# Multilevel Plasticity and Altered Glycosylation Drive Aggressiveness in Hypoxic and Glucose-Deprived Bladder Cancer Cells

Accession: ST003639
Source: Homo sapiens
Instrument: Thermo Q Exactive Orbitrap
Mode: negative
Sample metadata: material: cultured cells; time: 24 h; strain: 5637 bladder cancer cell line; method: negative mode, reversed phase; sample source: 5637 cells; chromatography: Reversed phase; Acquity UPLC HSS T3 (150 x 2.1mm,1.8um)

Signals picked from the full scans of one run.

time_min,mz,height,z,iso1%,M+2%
13.76,871.5365,7.3e4,-,-,-
13.76,180.9890,4.8e4,-,-,-
13.76,348.8706,4.5e4,-,-,-
13.76,817.5368,4.4e4,-,-,-
13.78,133.0513,6.0e4,-,-,-
13.78,477.7044,5.6e4,-,-,-
13.78,297.2442,5.6e4,-,-,-
13.78,200.9546,4.6e4,-,-,-
13.78,281.8167,4.1e4,-,-,-
13.82,187.0974,5.2e4,-,-,-
13.82,137.0348,4.2e4,-,-,-
13.84,172.0024,7.9e4,-,-,-
13.87,269.2494,4.3e4,-,-,-
13.89,843.5521,1.3e5,1,52,-
13.89,219.0513,6.5e4,-,-,-
13.89,143.9272,4.9e4,-,-,-
13.91,187.0134,5.4e5,-,-,-
13.91,248.0806,2.4e5,-,-,-
13.91,745.5072,7.3e4,-,-,-
13.91,116.9233,4.9e4,-,-,-
13.91,433.3468,4.5e4,-,-,-
13.91,134.8898,4.5e4,-,-,-
13.93,164.0209,3.7e5,-,-,-
13.93,171.8739,1.6e5,-,-,-
13.93,145.0503,4.9e4,-,-,-
13.93,173.0816,4.8e4,-,-,-
13.93,205.1598,4.6e4,-,-,-
13.93,729.5398,4.5e4,-,-,-
13.93,113.0234,4.4e4,-,-,-
13.96,175.0258,4.9e4,-,-,-
13.96,110.0068,4.7e4,-,-,-
13.98,764.5263,7.5e4,-,-,-
13.98,146.0054,7.1e4,-,-,-
13.98,816.5350,6.3e4,-,-,-
13.98,145.9629,4.2e4,-,-,-
14.00,248.5824,8.0e4,-,-,-
14.00,116.0246,5.3e4,-,-,-
14.00,182.9819,4.3e4,-,-,-
14.00,152.9857,4.1e4,-,-,-
14.02,156.9913,8.1e4,-,-,-
14.04,862.5576,4.9e4,-,-,-
14.07,853.5818,8.5e4,-,-,-
14.09,183.0421,4.6e4,-,-,-
14.11,169.0866,5.8e4,-,-,-
14.11,212.0930,5.8e4,-,-,-
14.11,477.7042,5.4e4,-,-,-
14.11,170.0104,4.7e4,-,-,-
14.11,356.9766,4.7e4,-,-,-
14.13,621.4395,8.6e4,-,-,-
14.13,269.8122,5.6e4,-,-,-
14.13,699.5011,5.4e4,-,-,-
14.13,112.9912,5.2e4,-,-,-
14.13,111.0021,5.0e4,-,-,-
14.13,188.0212,4.7e4,-,-,-
14.15,793.5046,5.4e4,-,-,-
14.18,852.5797,1.5e5,-,-,-
14.18,112.9876,1.1e5,-,-,-
14.18,118.9319,7.3e4,-,-,-
14.18,790.5420,5.8e4,-,-,-
14.18,459.7571,5.3e4,-,-,-
14.18,144.9970,4.9e4,-,-,-
14.20,131.0706,4.9e4,-,-,-
14.20,280.9463,4.6e4,-,-,-
14.20,163.0256,4.5e4,-,-,-
14.22,127.9263,8.4e4,-,-,-
14.22,460.7659,7.8e4,-,-,-
14.22,490.7122,6.0e4,-,-,-
14.22,603.3261,5.9e4,-,-,-
14.24,747.5211,2.4e5,-,-,-
14.24,828.5794,1.3e5,-,-,-
14.24,820.5241,1.1e5,1,48,-
14.24,742.5430,8.8e4,-,-,-
14.24,446.7491,8.0e4,-,-,-
14.24,138.9432,6.6e4,-,-,-
14.24,298.1572,6.5e4,-,-,-
14.24,146.0162,6.5e4,-,-,-
14.24,136.9415,5.5e4,-,-,-
14.24,741.5057,4.9e4,-,-,-
14.27,116.9336,1.4e5,-,-,-
14.27,897.5517,4.2e4,-,-,-
14.29,746.5158,1.6e5,-,-,-
14.29,294.9830,5.4e4,-,-,-
14.29,147.9623,5.0e4,-,-,-
14.29,107.9194,4.8e4,-,-,-
14.29,854.5889,4.7e4,-,-,-
14.29,173.0816,4.3e4,-,-,-
14.29,159.9146,4.2e4,-,-,-
14.33,167.8771,5.4e5,-,-,-
14.33,804.5793,5.2e5,1,49,15
14.33,859.5357,3.3e5,-,-,-
14.33,727.5313,3.3e5,-,-,-
14.33,819.5205,2.0e5,-,-,-
14.33,830.5952,1.8e5,-,-,-
14.33,863.5688,8.6e4,-,-,-
14.33,134.9023,7.8e4,-,-,-
14.33,146.9748,6.6e4,-,-,-
14.33,377.2743,5.2e4,-,-,-
14.33,116.9233,4.7e4,-,-,-
14.33,113.0235,4.4e4,-,-,-
14.36,869.5632,1.6e5,1,50,-
